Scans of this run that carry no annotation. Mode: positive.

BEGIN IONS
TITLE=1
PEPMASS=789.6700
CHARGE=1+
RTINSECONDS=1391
183.988 999
185.017 191
186.021 44
770.637 125
771.610 122
END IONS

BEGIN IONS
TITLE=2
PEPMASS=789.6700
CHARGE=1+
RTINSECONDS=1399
183.985 999
184.996 243
185.996 77
770.487 43
771.600 212
END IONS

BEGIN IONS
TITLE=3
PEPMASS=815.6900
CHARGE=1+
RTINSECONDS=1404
184.040 999
185.023 303
186.128 92
797.678 305
END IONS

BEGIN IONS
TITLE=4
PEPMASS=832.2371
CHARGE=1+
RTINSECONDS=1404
147.066 90
149.045 296
221.084 480
225.043 166
239.095 144
266.999 123
281.051 493
285.010 196
299.062 308
341.018 264
355.070 999
359.029 185
400.984 126
415.037 257
END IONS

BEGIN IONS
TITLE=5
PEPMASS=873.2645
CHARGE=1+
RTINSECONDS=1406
689.436 144
690.619 165
710.617 67
727.627 83
792.701 51
811.704 75
813.011 225
813.643 999
814.698 313
826.726 61
835.701 152
854.687 271
855.769 211
864.286 74
END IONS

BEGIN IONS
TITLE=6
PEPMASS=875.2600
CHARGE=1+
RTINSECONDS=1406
692.477 578
814.769 143
815.508 999
816.539 798
833.151 49
835.500 668
836.646 240
843.744 56
844.732 98
845.591 77
856.576 139
857.604 95
858.824 45
859.712 48
END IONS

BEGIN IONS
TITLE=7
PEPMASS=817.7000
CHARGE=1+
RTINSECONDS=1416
184.003 999
184.995 328
186.029 121
757.568 65
758.658 22
798.565 26
799.679 180
800.628 32
END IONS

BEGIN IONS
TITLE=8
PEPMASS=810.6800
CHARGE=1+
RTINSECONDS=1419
125.000 29
146.982 120
184.073 999
262.254 40
264.268 47
626.584 277
627.588 696
750.576 113
751.581 360
810.687 52
END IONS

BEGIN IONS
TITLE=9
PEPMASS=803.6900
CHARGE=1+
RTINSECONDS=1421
184.059 999
184.977 201
185.979 41
783.932 20
784.744 214
785.672 96
END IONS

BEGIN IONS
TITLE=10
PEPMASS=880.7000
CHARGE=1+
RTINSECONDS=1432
183.980 999
185.006 245
185.956 76
592.382 21
593.431 51
594.412 28
697.602 36
820.587 39
821.574 42
END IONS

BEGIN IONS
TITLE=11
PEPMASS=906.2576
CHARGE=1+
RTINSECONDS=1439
149.045 457
184.073 650
221.085 740
225.043 371
239.095 211
281.051 533
285.010 272
299.062 359
341.018 855
355.070 999
359.029 582
400.985 210
415.037 216
429.089 341
END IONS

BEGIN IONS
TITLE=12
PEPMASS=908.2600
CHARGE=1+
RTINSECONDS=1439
149.045 747
221.084 910
225.043 462
281.051 579
285.010 295
299.061 364
341.017 780
342.018 365
343.016 413
355.070 999
356.070 491
357.067 503
359.028 570
361.026 295
END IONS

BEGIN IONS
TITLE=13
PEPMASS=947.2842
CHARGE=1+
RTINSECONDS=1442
707.697 376
772.755 478
810.862 335
826.732 695
862.611 424
901.728 501
902.612 348
910.769 399
911.745 999
928.747 966
929.559 999
930.572 379
935.767 353
938.324 441
END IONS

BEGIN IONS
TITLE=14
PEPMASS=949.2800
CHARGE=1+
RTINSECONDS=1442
459.181 545
622.384 152
623.445 162
759.321 212
829.021 241
844.351 168
864.498 216
888.628 223
910.562 233
911.914 298
928.769 175
930.685 436
931.596 999
932.516 494
END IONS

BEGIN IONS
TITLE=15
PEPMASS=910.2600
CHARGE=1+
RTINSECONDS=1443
149.045 814
221.084 979
223.080 498
225.043 492
281.051 579
283.049 472
341.017 723
342.018 437
343.015 806
355.070 761
356.071 603
357.068 999
360.029 405
361.026 460
END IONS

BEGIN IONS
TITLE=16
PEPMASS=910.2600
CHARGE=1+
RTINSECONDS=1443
340.990 125
341.979 161
343.059 279
355.025 390
355.989 339
357.039 556
357.959 184
359.078 170
429.107 367
430.062 656
431.090 999
432.051 498
433.028 418
825.632 178
END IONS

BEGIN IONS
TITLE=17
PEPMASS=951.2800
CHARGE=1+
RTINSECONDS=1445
407.307 114
548.535 133
853.834 100
864.022 107
865.638 451
866.732 635
891.134 119
891.874 185
892.658 353
911.930 113
915.886 121
932.839 330
933.711 999
934.879 116
END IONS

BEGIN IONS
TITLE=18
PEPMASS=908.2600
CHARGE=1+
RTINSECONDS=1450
149.045 383
184.073 999
221.085 623
225.043 340
281.051 412
299.061 261
341.017 576
342.018 254
343.015 287
355.070 534
356.070 290
357.067 349
359.027 279
361.024 218
END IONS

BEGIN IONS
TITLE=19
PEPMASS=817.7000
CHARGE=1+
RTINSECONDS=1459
184.069 999
185.042 304
186.043 109
799.679 319
END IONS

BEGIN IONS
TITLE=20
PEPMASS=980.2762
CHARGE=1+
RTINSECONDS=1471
147.066 207
149.045 654
221.084 838
225.043 485
239.095 246
281.051 999
285.010 286
299.061 648
341.017 949
355.070 858
359.028 652
400.983 208
415.036 443
429.088 205
END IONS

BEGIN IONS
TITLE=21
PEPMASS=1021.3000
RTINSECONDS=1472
672.610 157
700.608 221
749.662 158
766.091 168
805.521 169
851.711 213
903.713 175
936.777 999
961.290 234
961.912 259
962.561 226
964.255 207
975.950 322
1003.923 421
END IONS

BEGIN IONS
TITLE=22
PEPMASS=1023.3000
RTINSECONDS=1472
503.526 300
621.523 368
773.540 378
836.087 526
852.789 273
909.446 450
935.994 999
962.921 696
963.772 580
964.691 475
978.759 289
994.801 690
995.784 304
1003.833 276
END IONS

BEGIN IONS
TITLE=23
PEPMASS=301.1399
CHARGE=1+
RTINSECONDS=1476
97.053 148
137.049 149
155.092 133
182.995 133
213.031 142
215.198 295
216.964 295
240.131 214
241.065 212
245.174 329
269.088 325
272.833 266
283.181 999
284.191 185
END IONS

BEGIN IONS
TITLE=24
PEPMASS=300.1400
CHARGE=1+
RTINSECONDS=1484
114.139 160
124.922 82
153.104 92
194.165 276
205.206 102
215.211 98
240.030 250
243.258 261
253.238 159
254.208 151
259.167 212
264.782 142
282.181 826
283.186 999
END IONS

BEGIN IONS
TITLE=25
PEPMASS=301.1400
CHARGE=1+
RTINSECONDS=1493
141.151 49
175.152 59
211.015 42
240.129 137
241.073 39
245.040 217
255.215 45
258.995 46
260.014 33
263.236 38
269.110 40
283.167 164
284.074 35
301.144 999
END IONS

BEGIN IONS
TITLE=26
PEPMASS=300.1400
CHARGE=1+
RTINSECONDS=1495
155.100 272
173.103 158
193.133 289
198.171 112
208.188 93
212.031 122
237.128 214
242.134 117
254.179 321
258.072 135
267.018 331
271.962 224
282.115 763
283.083 999
END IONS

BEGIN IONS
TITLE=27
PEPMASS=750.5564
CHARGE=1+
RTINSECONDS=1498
390.334 232
626.433 575
663.623 160
687.550 259
688.897 141
690.411 621
692.453 231
715.252 765
720.576 150
731.552 392
732.537 999
733.401 668
741.315 146
742.395 158
END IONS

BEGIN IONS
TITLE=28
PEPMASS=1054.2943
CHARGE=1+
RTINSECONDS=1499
147.065 300
149.045 767
221.084 999
225.043 509
239.094 283
281.051 969
282.052 388
285.010 350
299.061 588
300.062 264
341.017 534
355.069 983
356.070 444
359.029 427
END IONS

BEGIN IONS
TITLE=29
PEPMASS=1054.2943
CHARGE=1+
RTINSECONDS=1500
147.065 160
149.045 605
221.084 776
225.043 507
239.095 245
266.998 193
281.051 883
285.009 304
299.061 628
341.017 670
355.070 999
359.028 457
400.984 193
415.036 366
END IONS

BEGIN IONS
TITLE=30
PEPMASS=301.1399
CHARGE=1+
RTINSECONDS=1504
106.889 31
114.067 36
151.105 57
152.080 31
185.147 34
213.255 48
240.228 240
240.991 93
245.132 174
255.273 92
265.121 34
283.282 286
284.250 52
301.143 999
END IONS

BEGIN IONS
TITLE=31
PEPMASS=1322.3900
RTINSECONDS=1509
829.147 29
903.216 23
977.167 65
1050.509 38
1051.293 91
1271.209 20
1272.466 266
1273.203 999
1303.936 31
END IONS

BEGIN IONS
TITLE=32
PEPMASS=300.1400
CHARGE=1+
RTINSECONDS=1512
114.028 112
123.128 117
140.094 59
172.937 69
214.266 142
218.161 210
240.122 182
242.062 97
254.298 109
260.175 145
264.186 91
266.203 81
282.237 999
283.286 541
END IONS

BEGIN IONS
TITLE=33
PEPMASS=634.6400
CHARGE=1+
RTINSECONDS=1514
252.268 95
253.272 123
254.275 36
264.269 716
265.272 999
266.276 277
282.279 168
283.282 227
284.285 68
368.389 95
369.391 27
616.637 181
634.644 55
END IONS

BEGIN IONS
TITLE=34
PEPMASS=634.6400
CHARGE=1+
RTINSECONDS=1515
264.202 340
265.208 438
266.193 234
282.225 45
283.209 48
284.195 34
368.331 37
369.332 43
603.598 39
604.555 132
614.631 24
615.743 284
616.561 999
617.214 20
END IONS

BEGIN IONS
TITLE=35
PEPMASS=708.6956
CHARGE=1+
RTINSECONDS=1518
341.208 151
409.198 443
411.300 403
603.406 120
632.552 684
648.588 166
650.496 999
663.509 129
672.455 172
673.435 351
689.915 164
690.522 734
691.538 662
700.004 140
END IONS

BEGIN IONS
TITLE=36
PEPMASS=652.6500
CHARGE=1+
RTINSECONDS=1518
264.269 41
265.274 32
268.299 57
280.300 101
282.315 42
284.294 96
298.310 299
309.278 102
311.299 32
316.320 66
354.374 104
523.969 30
616.644 59
634.650 999
END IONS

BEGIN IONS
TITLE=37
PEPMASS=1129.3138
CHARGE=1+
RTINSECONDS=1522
149.045 837
221.084 999
225.043 771
239.095 323
266.999 298
281.051 877
285.009 370
299.061 541
341.018 781
342.018 298
355.070 920
356.069 289
357.067 312
359.028 592
END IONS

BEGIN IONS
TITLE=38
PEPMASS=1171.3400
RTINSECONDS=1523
673.972 170
811.349 460
837.456 179
982.879 268
1094.106 414
1097.156 172
1110.463 700
1120.521 397
1127.102 217
1134.695 724
1149.611 212
1151.007 612
1152.667 999
1153.755 648
END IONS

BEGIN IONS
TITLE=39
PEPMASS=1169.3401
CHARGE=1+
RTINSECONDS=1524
307.260 95
751.988 91
767.734 75
1034.727 131
1037.841 113
1081.783 90
1110.047 245
1111.542 234
1118.779 98
1120.915 203
1133.845 331
1135.047 98
1152.288 999
1153.203 379
END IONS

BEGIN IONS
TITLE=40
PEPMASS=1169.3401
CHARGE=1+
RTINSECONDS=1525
541.416 209
705.385 180
835.334 294
910.783 182
911.468 157
933.826 208
1024.906 370
1032.069 172
1036.638 161
1084.111 177
1112.002 323
1146.313 288
1151.026 999
1151.742 496
END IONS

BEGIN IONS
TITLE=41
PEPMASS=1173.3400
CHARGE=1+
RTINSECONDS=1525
378.231 256
668.300 272
787.431 213
824.887 216
870.526 197
921.679 290
1025.060 488
1053.113 299
1079.975 215
1086.004 218
1109.337 256
1114.879 208
1154.831 999
1155.726 643
END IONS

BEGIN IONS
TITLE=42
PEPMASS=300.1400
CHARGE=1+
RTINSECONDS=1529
114.027 155
139.138 95
139.999 177
141.057 99
165.069 119
221.183 159
223.166 190
236.211 154
240.159 630
242.134 126
258.177 217
260.179 94
282.189 465
283.212 999
END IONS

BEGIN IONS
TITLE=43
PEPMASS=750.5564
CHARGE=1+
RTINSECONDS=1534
432.234 341
451.281 770
453.283 999
465.288 385
477.236 279
479.389 704
491.286 333
549.472 333
561.389 493
575.417 660
589.457 283
732.548 288
733.582 542
750.545 675
END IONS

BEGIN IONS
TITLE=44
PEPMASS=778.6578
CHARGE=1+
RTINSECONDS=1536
193.018 114
209.011 227
221.048 677
225.008 154
227.023 217
237.042 999
239.058 642
253.037 573
255.053 242
271.049 224
369.347 116
491.352 166
654.614 884
683.806 153
END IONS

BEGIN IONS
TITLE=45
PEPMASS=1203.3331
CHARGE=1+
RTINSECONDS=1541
147.065 247
149.045 853
221.084 965
225.043 707
239.095 312
281.051 999
282.052 288
285.009 543
299.061 569
341.018 897
355.070 696
356.071 251
359.028 617
415.036 297
END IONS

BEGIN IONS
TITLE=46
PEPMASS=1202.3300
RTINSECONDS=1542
149.045 523
207.032 180
221.084 952
225.043 556
239.095 230
281.051 804
285.010 218
299.061 614
341.017 747
355.070 999
359.028 493
400.986 146
415.037 397
429.089 348
END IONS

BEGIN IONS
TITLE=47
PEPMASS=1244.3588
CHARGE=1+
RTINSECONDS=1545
837.842 572
896.735 575
1010.877 339
1075.382 303
1113.047 315
1160.874 779
1185.677 540
1202.031 337
1207.956 514
1208.593 309
1213.718 349
1225.967 304
1227.041 999
1227.927 423
END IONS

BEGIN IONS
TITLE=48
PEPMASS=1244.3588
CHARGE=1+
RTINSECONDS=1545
784.913 171
853.720 188
895.685 153
940.447 124
1001.746 212
1111.737 160
1181.422 132
1184.171 168
1189.882 156
1206.481 119
1208.044 134
1209.331 156
1226.026 999
1227.048 706
END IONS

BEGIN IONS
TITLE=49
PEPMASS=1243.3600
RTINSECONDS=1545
463.140 55
895.748 51
923.778 54
996.917 42
998.834 43
1011.029 55
1111.061 50
1177.883 83
1183.046 94
1196.998 69
1207.273 151
1217.711 52
1225.031 896
1225.957 999
END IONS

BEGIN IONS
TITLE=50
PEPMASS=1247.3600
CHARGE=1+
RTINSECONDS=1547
625.445 505
765.652 607
873.027 376
936.104 419
1032.589 358
1062.541 476
1106.934 436
1133.648 472
1193.093 586
1209.872 590
1211.663 727
1212.658 777
1229.033 999
1229.999 644
END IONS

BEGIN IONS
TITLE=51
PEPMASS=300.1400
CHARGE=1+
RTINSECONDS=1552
151.982 104
160.036 167
190.926 116
210.038 185
211.233 97
214.271 182
240.111 340
241.207 290
245.198 266
254.205 265
259.133 121
268.153 151
282.116 518
283.177 999
END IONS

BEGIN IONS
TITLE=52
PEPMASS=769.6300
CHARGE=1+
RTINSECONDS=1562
467.385 46
487.348 161
489.368 270
491.384 57
513.352 430
515.354 65
541.377 135
569.395 126
571.525 73
575.448 50
597.447 298
599.464 98
625.502 44
769.639 999
END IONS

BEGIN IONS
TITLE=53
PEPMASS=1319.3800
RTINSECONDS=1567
670.784 149
947.911 262
1067.876 307
1121.047 185
1217.720 259
1220.306 301
1231.400 135
1233.661 249
1258.837 249
1259.474 186
1267.862 342
1269.329 232
1300.778 999
1302.481 518
END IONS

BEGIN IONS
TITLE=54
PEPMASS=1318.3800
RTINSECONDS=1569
922.082 231
983.530 259
1192.437 235
1204.378 379
1221.118 263
1244.038 473
1248.586 241
1256.155 331
1258.260 382
1259.201 372
1288.628 389
1300.003 999
1300.891 419
1309.544 291
END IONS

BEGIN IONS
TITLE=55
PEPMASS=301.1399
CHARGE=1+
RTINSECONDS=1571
109.023 191
144.094 114
156.108 176
159.051 192
181.170 128
231.255 150
235.056 97
240.129 311
245.115 409
255.167 383
265.193 102
273.142 378
283.149 999
284.105 177
END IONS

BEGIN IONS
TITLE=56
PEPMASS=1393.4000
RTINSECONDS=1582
742.624 220
757.768 284
1125.675 266
1162.771 283
1170.990 208
1243.390 321
1280.319 223
1281.810 342
1305.503 396
1332.851 444
1358.707 443
1374.927 999
1375.909 337
1376.719 370
END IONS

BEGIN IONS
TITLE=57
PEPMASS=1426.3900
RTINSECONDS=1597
324.991 162
326.900 248
340.988 425
342.034 109
343.077 93
355.016 804
356.084 243
357.142 206
429.121 999
430.087 286
431.113 226
503.166 295
504.278 238
505.170 115
END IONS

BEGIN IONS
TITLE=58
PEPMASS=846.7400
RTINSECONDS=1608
546.414 64
547.395 120
548.440 142
549.445 271
550.421 306
551.430 305
572.453 122
573.416 202
574.416 138
575.450 174
600.446 100
601.467 155
811.645 156
829.603 999
END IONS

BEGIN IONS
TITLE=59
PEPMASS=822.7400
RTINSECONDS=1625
521.401 340
522.424 875
523.426 922
524.444 321
525.421 306
547.466 208
548.442 718
549.451 999
550.446 766
551.445 734
576.487 431
577.463 691
579.545 218
805.588 485
END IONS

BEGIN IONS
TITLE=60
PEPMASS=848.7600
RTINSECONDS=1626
547.524 151
548.525 455
549.526 673
550.522 748
551.501 693
573.519 165
574.540 545
575.523 774
576.536 547
577.517 611
602.557 336
603.524 456
813.737 146
831.742 999
END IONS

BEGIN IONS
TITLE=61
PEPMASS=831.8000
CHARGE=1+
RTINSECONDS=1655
501.485 21
523.428 119
524.446 356
525.438 335
549.441 108
570.548 241
571.516 832
572.495 999
575.437 180
577.421 59
603.592 49
813.667 50
814.724 93
END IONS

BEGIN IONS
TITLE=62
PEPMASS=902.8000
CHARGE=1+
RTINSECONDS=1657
601.468 289
602.480 939
603.469 999
604.453 379
605.474 401
867.688 88
884.727 123
885.701 775
END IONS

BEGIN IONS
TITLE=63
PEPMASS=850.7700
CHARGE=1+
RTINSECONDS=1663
549.421 101
550.419 263
551.436 484
552.432 639
553.404 630
575.416 244
576.436 802
577.421 999
578.432 166
579.419 208
604.445 38
605.540 55
815.625 36
833.632 150
END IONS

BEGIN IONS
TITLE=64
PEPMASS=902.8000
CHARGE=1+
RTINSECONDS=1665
577.430 46
578.465 74
579.439 60
600.462 105
601.478 295
602.488 639
603.475 736
604.470 403
605.468 357
628.493 78
629.527 92
867.681 125
884.862 174
885.707 999
END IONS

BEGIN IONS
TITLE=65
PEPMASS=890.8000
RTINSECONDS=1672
589.568 289
590.576 868
591.559 999
592.555 556
593.555 563
601.564 187
602.562 652
603.539 797
604.562 286
605.545 316
616.549 148
617.568 158
872.937 140
873.801 889
END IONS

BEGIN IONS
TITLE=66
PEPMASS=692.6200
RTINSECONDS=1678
325.249 21
369.389 500
370.340 999
371.404 617
553.200 23
605.453 34
632.955 38
674.642 149
675.627 451
END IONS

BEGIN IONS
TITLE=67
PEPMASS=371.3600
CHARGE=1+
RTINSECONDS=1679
162.073 519
190.094 545
204.113 563
216.168 554
234.204 525
243.157 474
244.186 999
245.189 524
258.203 682
259.203 519
260.219 854
274.259 621
288.247 659
289.228 497
END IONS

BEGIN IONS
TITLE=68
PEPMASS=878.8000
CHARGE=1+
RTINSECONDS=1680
577.526 318
578.485 999
579.449 924
603.542 157
604.504 512
605.464 555
860.853 29
861.669 205
END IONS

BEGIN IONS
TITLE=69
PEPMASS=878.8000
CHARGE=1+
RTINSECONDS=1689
575.532 33
576.539 97
577.543 387
578.530 975
579.499 999
580.517 95
581.524 104
603.544 150
604.544 551
605.523 629
861.733 214
END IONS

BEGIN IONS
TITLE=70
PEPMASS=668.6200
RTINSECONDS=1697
369.317 400
370.353 999
371.327 674
650.586 29
651.617 111
END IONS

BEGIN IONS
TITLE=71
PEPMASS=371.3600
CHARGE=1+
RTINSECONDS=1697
161.055 384
162.044 396
190.087 374
204.084 446
216.108 496
234.131 421
243.111 374
244.127 999
245.124 498
258.168 557
259.163 428
260.178 770
274.194 486
288.197 622
END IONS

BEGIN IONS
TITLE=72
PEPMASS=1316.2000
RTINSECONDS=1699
593.042 107
837.671 141
947.694 75
1184.156 119
1203.206 66
1250.988 254
1255.543 89
1256.530 100
1257.301 276
1270.252 86
1288.397 205
1298.148 999
1299.128 644
1300.012 103
END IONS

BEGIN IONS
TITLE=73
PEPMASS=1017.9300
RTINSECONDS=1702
243.127 24
287.322 24
367.361 20
369.293 999
493.423 90
565.474 68
647.554 265
649.538 592
661.570 27
729.585 47
737.677 23
741.605 24
1017.942 27
END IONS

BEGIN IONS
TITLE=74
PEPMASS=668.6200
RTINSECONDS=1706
260.144 33
369.248 415
370.271 999
371.285 683
593.305 30
650.499 44
651.505 93
END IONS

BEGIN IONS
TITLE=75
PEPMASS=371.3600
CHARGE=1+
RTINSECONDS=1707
136.037 480
162.078 572
190.135 552
204.153 500
216.128 492
234.189 680
244.201 999
245.177 708
258.173 646
259.189 694
260.227 775
274.232 545
288.275 532
289.237 669
END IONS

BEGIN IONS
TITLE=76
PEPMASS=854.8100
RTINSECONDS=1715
551.497 180
552.513 594
553.485 561
579.559 242
580.537 866
581.513 999
609.551 20
END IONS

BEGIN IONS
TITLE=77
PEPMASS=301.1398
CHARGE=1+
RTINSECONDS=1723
109.040 407
121.070 999
161.047 181
163.048 456
189.234 195
195.114 220
211.193 274
213.084 189
225.171 365
240.018 370
242.039 347
243.251 269
245.085 973
283.110 524
END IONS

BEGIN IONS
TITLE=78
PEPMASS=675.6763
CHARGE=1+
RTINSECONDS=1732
305.206 841
306.191 999
307.226 478
369.311 208
370.346 38
371.281 58
601.489 24
615.498 28
657.585 119
658.601 42
END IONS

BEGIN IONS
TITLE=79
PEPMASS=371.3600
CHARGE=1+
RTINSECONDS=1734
161.027 404
162.126 443
190.088 392
216.123 486
234.139 428
243.150 481
244.147 999
245.164 541
258.181 657
259.154 528
260.194 804
261.235 403
274.209 510
288.229 513
END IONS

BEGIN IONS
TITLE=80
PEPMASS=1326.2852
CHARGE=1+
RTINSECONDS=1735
589.855 88
675.581 71
914.914 153
1108.861 128
1224.823 70
1242.224 118
1267.628 293
1270.020 162
1280.272 108
1284.188 73
1285.202 180
1310.137 999
1311.420 67
1326.304 75
END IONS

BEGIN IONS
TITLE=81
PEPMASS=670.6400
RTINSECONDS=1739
301.204 34
303.242 999
341.307 38
369.384 164
370.392 337
371.397 289
399.456 40
481.407 53
556.620 46
613.503 33
624.510 95
635.522 34
652.585 181
653.511 185
END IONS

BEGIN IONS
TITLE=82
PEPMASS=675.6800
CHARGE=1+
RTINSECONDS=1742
305.232 719
306.249 999
307.231 415
369.330 47
370.296 59
371.347 48
657.536 89
END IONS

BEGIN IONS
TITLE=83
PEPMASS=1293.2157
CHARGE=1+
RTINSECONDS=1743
789.393 194
1039.778 411
1041.675 980
1059.640 281
1081.759 413
1109.809 177
1219.245 178
1224.077 217
1233.264 768
1238.948 195
1249.271 211
1263.868 160
1274.966 999
1275.980 181
END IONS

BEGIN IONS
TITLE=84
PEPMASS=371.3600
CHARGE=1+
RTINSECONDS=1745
135.069 432
136.024 515
162.168 512
190.126 466
204.167 463
234.216 583
244.207 999
245.221 682
258.231 532
259.315 545
260.255 547
261.328 449
288.249 473
289.351 566
END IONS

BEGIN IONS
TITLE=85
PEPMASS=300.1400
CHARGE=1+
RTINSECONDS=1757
81.087 423
121.025 268
127.097 252
146.066 511
155.911 365
168.059 469
176.971 255
204.193 234
226.049 557
258.002 999
264.131 663
268.079 247
271.177 420
283.122 849
END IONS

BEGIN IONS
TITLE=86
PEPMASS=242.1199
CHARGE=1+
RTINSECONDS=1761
98.033 77
137.972 62
169.088 184
172.137 50
181.972 999
183.085 122
184.068 70
196.155 75
197.183 72
200.099 169
206.144 98
207.263 58
223.988 729
225.087 310
END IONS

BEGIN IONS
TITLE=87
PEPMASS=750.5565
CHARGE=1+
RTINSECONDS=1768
446.280 193
529.834 190
614.356 282
620.296 190
626.518 207
663.331 382
665.268 215
689.446 334
690.407 681
692.238 760
704.404 195
715.618 278
732.431 999
733.419 601
END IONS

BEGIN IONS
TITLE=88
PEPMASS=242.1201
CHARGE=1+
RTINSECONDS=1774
97.989 137
127.991 138
138.007 72
169.075 312
181.002 107
181.967 999
182.981 210
184.110 64
196.162 95
200.102 152
207.097 89
222.965 156
224.084 504
225.038 199
END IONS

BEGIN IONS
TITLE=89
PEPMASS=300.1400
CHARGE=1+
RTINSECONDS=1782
112.098 79
125.100 74
128.137 82
141.048 137
157.181 239
177.108 79
186.101 140
203.856 75
223.058 172
245.220 469
257.183 94
259.027 99
282.027 453
283.251 999
END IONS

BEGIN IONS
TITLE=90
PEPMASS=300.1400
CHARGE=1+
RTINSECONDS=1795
97.030 212
98.106 214
111.007 145
165.177 141
171.020 151
194.065 162
213.129 473
218.104 194
220.226 191
240.070 673
244.995 540
272.260 381
282.313 476
283.156 999
END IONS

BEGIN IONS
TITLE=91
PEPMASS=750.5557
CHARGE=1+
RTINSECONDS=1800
488.398 179
506.516 199
560.474 178
614.125 309
626.548 286
635.930 157
665.323 473
689.647 193
690.397 293
691.470 195
692.335 654
731.646 279
732.552 999
733.557 277
END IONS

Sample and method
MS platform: LTQ Velos ETD
Sample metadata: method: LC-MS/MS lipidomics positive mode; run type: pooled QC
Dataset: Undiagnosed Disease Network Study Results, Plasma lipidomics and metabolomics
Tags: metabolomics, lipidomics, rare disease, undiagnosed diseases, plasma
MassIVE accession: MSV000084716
